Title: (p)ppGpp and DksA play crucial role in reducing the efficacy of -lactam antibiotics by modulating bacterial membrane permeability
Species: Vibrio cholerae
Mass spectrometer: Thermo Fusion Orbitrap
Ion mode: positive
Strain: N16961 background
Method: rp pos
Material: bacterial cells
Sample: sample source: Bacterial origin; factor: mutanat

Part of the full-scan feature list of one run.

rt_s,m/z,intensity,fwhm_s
629,685.4361,2.9e4,28
629,723.4933,1.6e4,14
629,678.5084,1.4e4,30
629,790.4316,1.0e4,41
630,284.3313,3.8e4,9
630,312.3626,3.2e4,9
630,328.3211,2.5e4,14
630,709.4807,2.4e4,23
630,652.5714,1.7e4,27
630,253.2159,1.6e4,25
630,652.4554,1.4e4,7
630,339.2893,9.2e3,18
630,279.1931,7.3e3,14
632,429.4052,3.6e4,11
632,354.4094,3.2e4,5
632,517.4210,2.3e4,9
632,422.3030,1.5e4,9
632,471.4160,1.3e4,7
632,685.7102,9.1e3,21
632,223.2056,6.9e3,25
634,447.3468,3.7e4,16
634,513.6433,3.1e4,7
634,416.3735,3.0e4,7
634,457.4364,2.6e4,11
634,287.2007,2.5e4,14
634,120.0198,7.4e3,36
636,563.2652,3.3e4,9
636,372.3473,2.6e4,12
636,319.2242,2.1e4,20
636,469.3290,1.8e4,14
636,651.4794,1.6e4,18
637,431.1550,3.3e4,12
637,415.1826,2.7e4,12
637,447.2507,1.6e4,9
637,414.4306,1.3e4,12
637,417.2156,1.1e4,9
637,257.1901,9.8e3,28
637,431.2311,8.9e3,11
637,718.9753,7.1e3,18
637,130.1591,7.0e3,18
639,998.6495,2.8e4,11
639,553.3897,2.5e4,11
639,696.9750,2.4e4,25
639,330.2099,1.9e4,9
639,433.1555,1.3e4,7
639,688.9860,1.3e4,21
639,399.2051,1.3e4,9
639,429.1616,1.2e4,7
639,772.6153,7.2e3,7
639,277.2649,6.3e3,14
641,306.2767,2.5e4,7
641,253.2163,2.0e4,11
641,383.1564,1.1e4,9
641,824.5217,1.1e4,48
641,369.2314,9.1e3,7
641,355.2838,7.7e3,11
641,448.1168,6.0e3,12
643,329.1724,2.8e4,7
643,307.1904,2.8e4,11
643,710.9908,1.3e4,37
643,736.5418,6.9e3,14
645,421.2232,1.9e4,7
645,693.4551,1.1e4,11
645,825.5606,7.6e3,20
645,708.9723,6.8e3,9
646,319.2844,3.4e4,11
646,692.4553,2.0e4,20
646,664.7098,1.5e4,14
646,323.2193,1.2e4,12
646,684.9675,1.1e4,20
646,707.4638,1.1e4,11
646,120.9809,8.1e3,20
646,640.5377,8.0e3,7
646,120.9796,7.7e3,20
648,303.2320,3.8e4,12
648,313.2738,3.0e4,14
648,703.4509,2.8e4,18
648,664.2784,2.5e4,20
648,371.7088,2.3e4,18
648,363.3734,1.3e4,9
648,702.4493,1.2e4,23
648,343.7340,1.2e4,30
648,748.4413,1.1e4,21
648,353.7192,1.1e4,14
648,596.5092,9.0e3,7
648,166.2467,7.6e3,11
648,169.0814,7.2e3,9
648,688.2660,7.1e3,7
648,360.7505,6.8e3,12
650,675.4749,3.0e4,21
650,323.2558,2.5e4,9
650,664.6955,2.4e4,14
650,764.4168,2.2e4,27
650,687.9787,1.9e4,16
650,531.3513,1.3e4,11
650,664.6822,9.5e3,12
650,737.5807,8.6e3,16
650,688.7110,6.8e3,11
652,352.7392,2.5e4,28
652,487.2950,1.3e4,7
652,693.3180,1.1e4,12
652,683.7160,9.1e3,14
652,732.4677,8.9e3,21
652,328.3211,8.8e3,7
652,597.3887,7.5e3,7
652,277.2164,7.4e3,11
652,203.1430,5.7e3,11
652,169.1223,5.6e3,14
653,691.4511,3.6e4,20
653,366.3731,3.6e4,12
653,282.2792,3.2e4,11
653,771.4872,2.8e4,7
653,414.3214,2.5e4,7
653,485.3473,1.8e4,7
653,350.2665,1.6e4,7
653,815.5124,1.3e4,7
653,438.7866,1.2e4,7
653,380.2222,8.3e3,16
653,359.2107,7.8e3,7
655,766.5316,3.6e4,9
655,514.6512,2.6e4,11
655,617.4270,2.4e4,7
655,573.4000,2.4e4,7
655,529.3732,1.9e4,7
655,664.2891,1.8e4,18
655,441.3212,1.8e4,7
655,459.8274,1.0e4,25
655,383.3156,7.6e3,23
657,659.9628,3.2e4,20
657,669.0669,3.2e4,20
657,660.9561,1.3e4,14
657,670.0801,1.3e4,16
657,262.2247,9.1e3,9
657,197.1536,8.0e3,20
657,223.0636,7.4e3,27
659,445.1706,2.4e4,12
659,413.2208,1.2e4,11
659,366.2403,1.2e4,25
659,431.2311,1.0e4,11
659,447.1711,1.0e4,11
659,443.1771,7.8e3,11
661,450.3190,3.6e4,9
661,363.3105,3.0e4,12
661,186.0042,2.8e4,11
661,376.1740,2.6e4,12
661,429.1984,2.5e4,16
661,281.2476,2.4e4,9
661,168.9800,1.8e4,100
661,708.4553,1.3e4,37
661,697.4796,1.2e4,16
662,583.4417,3.3e4,11
662,527.6587,2.3e4,7
662,627.4676,1.9e4,11
662,344.2255,1.9e4,12
662,415.1826,1.5e4,12
662,776.5725,1.3e4,11
662,671.4949,1.2e4,11
662,289.2162,1.1e4,9
662,421.7942,9.6e3,12
664,219.1743,3.0e4,9
664,242.2478,2.7e4,7
664,365.7385,2.5e4,21
664,551.4929,2.2e4,32
664,397.1721,2.1e4,11
664,709.4789,1.1e4,53
664,257.1900,9.3e3,16
664,781.5287,8.6e3,9
666,235.2056,3.2e4,9
666,515.6591,2.7e4,11
666,764.5429,2.4e4,27
666,384.7462,2.0e4,16
666,552.5071,8.3e3,18
668,669.4465,2.9e4,23
668,382.4407,1.8e4,16
668,773.5201,1.5e4,27
668,737.1772,1.2e4,36
668,594.5179,8.8e3,12
668,271.2057,8.1e3,12
670,422.2943,2.9e4,9
670,321.3153,2.7e4,7
670,752.5206,2.6e4,25
670,769.4995,2.5e4,30
670,372.2931,2.2e4,27
670,451.4259,2.2e4,7
670,852.7474,2.2e4,7
670,747.5170,2.2e4,32
670,298.3104,2.1e4,7
670,821.5282,1.6e4,16
670,739.4498,1.3e4,32
670,429.3727,1.1e4,11
670,933.1243,1.1e4,7
670,707.1579,1.1e4,29
670,996.9084,1.0e4,9
671,430.3222,2.8e4,14
671,273.2214,1.5e4,32
671,732.4552,1.5e4,20
671,986.6538,1.4e4,36
671,775.5487,1.2e4,48
671,706.5287,9.8e3,16
671,255.0588,9.6e3,14
671,700.5988,9.3e3,39
671,369.3516,8.4e3,16
673,311.2584,2.8e4,30
673,984.6669,1.2e4,34
673,987.3919,1.1e4,20
673,372.2108,1.1e4,18
673,124.0394,8.2e3,11
673,860.5643,7.4e3,14
675,682.4420,3.1e4,12
675,528.6670,2.6e4,11
675,337.7073,2.5e4,16
675,283.2032,2.2e4,11
675,653.5834,1.5e4,14
675,560.4706,1.4e4,37
675,996.6601,1.3e4,37
675,565.4826,1.3e4,20
675,944.1306,1.1e4,27
675,950.6459,1.1e4,21
675,994.6718,1.0e4,30
675,721.5766,8.8e3,34
677,705.5263,3.8e4,43
677,587.4646,3.0e4,27
677,582.5094,2.8e4,29
677,75.0442,1.4e4,75
677,708.5158,1.3e4,34
677,763.4491,1.2e4,23
677,797.5316,1.1e4,41
677,185.1536,8.8e3,7
678,584.4369,3.5e4,9
678,312.3262,3.4e4,9
678,846.5259,3.2e4,29
678,751.5179,3.2e4,12
678,699.5956,1.9e4,46
678,987.1399,1.2e4,12
680,355.2819,3.7e4,9
680,501.3400,3.7e4,9
680,452.3583,3.6e4,7
680,496.3845,3.4e4,7
680,641.4838,2.4e4,9
680,339.2894,2.2e4,37
680,722.1675,2.1e4,41
680,603.5350,2.0e4,41
680,834.5490,1.7e4,14
680,350.3267,1.6e4,7
680,997.1608,1.5e4,27
680,588.5023,1.4e4,30
680,707.4647,1.2e4,23
680,792.5753,1.1e4,39
680,638.5720,9.7e3,36
680,710.9616,9.5e3,12
680,998.4005,9.1e3,12
680,943.6164,8.9e3,11
680,563.5037,8.7e3,21
680,599.3653,8.4e3,32
682,408.3321,3.4e4,7
682,732.5176,3.1e4,18
682,539.3908,2.1e4,41
682,443.2141,1.5e4,14
682,385.3315,1.2e4,9
682,358.2412,1.2e4,9
682,998.6483,8.4e3,11
682,942.1219,8.3e3,29
684,593.5142,1.9e4,34
684,480.5504,1.7e4,32
684,602.4816,7.4e3,11
684,971.6445,7.0e3,12
686,356.3161,3.0e4,9
686,351.2506,2.1e4,9
686,721.8328,1.3e4,30
686,285.2214,1.3e4,27
686,365.2325,1.2e4,16
686,617.5130,1.2e4,46
686,751.5389,9.7e3,39
686,922.3672,7.1e3,9
687,449.3603,1.1e4,18
687,281.0483,1.1e4,112
689,581.9043,2.3e4,7
689,411.1878,1.6e4,12
689,736.8425,1.5e4,39
689,734.4356,9.9e3,44
689,566.5700,7.8e3,13
691,662.4769,2.8e4,25
691,559.8912,2.2e4,7
691,368.4252,1.9e4,20
691,515.8650,1.8e4,9
691,565.5666,1.3e4,48
691,975.3975,8.6e3,11
693,511.3031,3.2e4,9
693,721.9816,2.4e4,27
693,493.8520,1.8e4,7
693,537.8782,1.7e4,7
693,493.2926,1.7e4,7
693,245.0507,1.6e4,146
693,553.3690,1.6e4,52
693,427.3033,9.3e3,9
693,175.9852,9.0e3,53
693,277.1799,7.4e3,7
694,370.7581,3.1e4,41
694,344.2618,2.8e4,13
694,533.2850,1.3e4,7
694,312.3262,9.7e3,11
696,275.2371,2.5e4,30
696,523.6007,2.1e4,21
696,134.9587,1.7e4,171
696,584.5252,1.4e4,50
696,370.7483,1.3e4,25
696,744.9877,1.0e4,18
698,728.0087,3.3e4,21
698,724.9776,2.1e4,25
698,737.4797,1.5e4,21
698,705.4906,9.6e3,12
698,104.9634,6.7e3,16
698,127.0754,6.0e3,11
700,386.7252,1.4e4,23
700,154.9647,7.9e3,48
700,403.1276,7.7e3,20
700,711.4553,6.6e3,23
702,348.3109,3.2e4,7
702,721.4805,2.3e4,25
702,743.9832,2.0e4,21
702,752.0001,1.4e4,21
702,589.4807,1.3e4,60
702,730.5009,1.1e4,20
702,674.4753,1.0e4,16
703,678.5066,3.8e4,27
703,727.5073,3.6e4,20
703,354.3367,1.7e4,7
703,399.3470,1.5e4,19
703,612.5572,1.2e4,48
703,464.3735,1.2e4,7
703,493.2811,1.2e4,7
703,421.3290,1.1e4,19
703,738.9884,9.0e3,21
705,485.8428,3.2e4,25
705,757.4320,2.9e4,48
705,673.4803,2.7e4,53
705,419.7147,2.5e4,19
705,475.2368,2.3e4,9
705,416.7455,2.1e4,21
705,429.2403,2.1e4,10
705,287.2370,2.0e4,14
705,552.3530,1.9e4,7
705,738.0088,1.6e4,20
705,677.4812,1.4e4,9
705,672.5259,1.4e4,9
705,694.4565,1.0e4,11
705,121.9886,8.3e3,18
705,199.0941,7.3e3,57
707,628.5002,2.9e4,9
707,733.4322,2.4e4,48
707,379.7349,2.3e4,21
707,761.4901,2.2e4,19
707,336.6995,2.1e4,10
707,801.4777,2.1e4,25
707,787.4790,2.1e4,28
707,633.4548,1.9e4,11
707,152.9693,1.8e4,172
707,168.9803,1.8e4,82
707,567.4466,1.5e4,12
707,656.4262,1.4e4,16
707,736.9774,1.4e4,27
707,784.4974,1.4e4,28
707,779.4377,1.2e4,46
707,121.0165,1.1e4,91
707,695.4630,1.1e4,28
707,816.4469,9.9e3,27
707,379.2820,8.2e3,12
707,136.9542,7.6e3,50
707,773.4623,6.9e3,12
709,545.4021,3.8e4,11
709,584.4739,3.6e4,11
709,589.4294,2.6e4,11
709,369.2974,1.8e4,9
710,452.3948,3.4e4,11
710,790.4466,3.3e4,19
710,413.3240,3.1e4,12
710,479.3942,2.5e4,12
710,435.3680,2.4e4,11
710,340.3574,2.3e4,14
710,391.3421,2.2e4,11
710,408.3686,1.9e4,12
710,167.0227,1.8e4,35
710,523.4207,1.8e4,11
710,130.9650,1.7e4,19
710,103.0068,1.6e4,19
710,802.4908,1.4e4,16
710,824.4415,1.1e4,21
710,194.9998,1.1e4,28
710,674.4839,9.8e3,53
710,131.9614,8.1e3,34
710,233.0769,6.1e3,21
712,754.4793,3.1e4,25
712,759.4480,2.4e4,21
712,393.2976,1.8e4,28
712,267.0327,1.3e4,37
712,414.7003,1.2e4,14
712,707.5050,1.0e4,12
712,341.2663,9.9e3,28
712,823.4827,9.9e3,16
712,762.5025,9.5e3,19
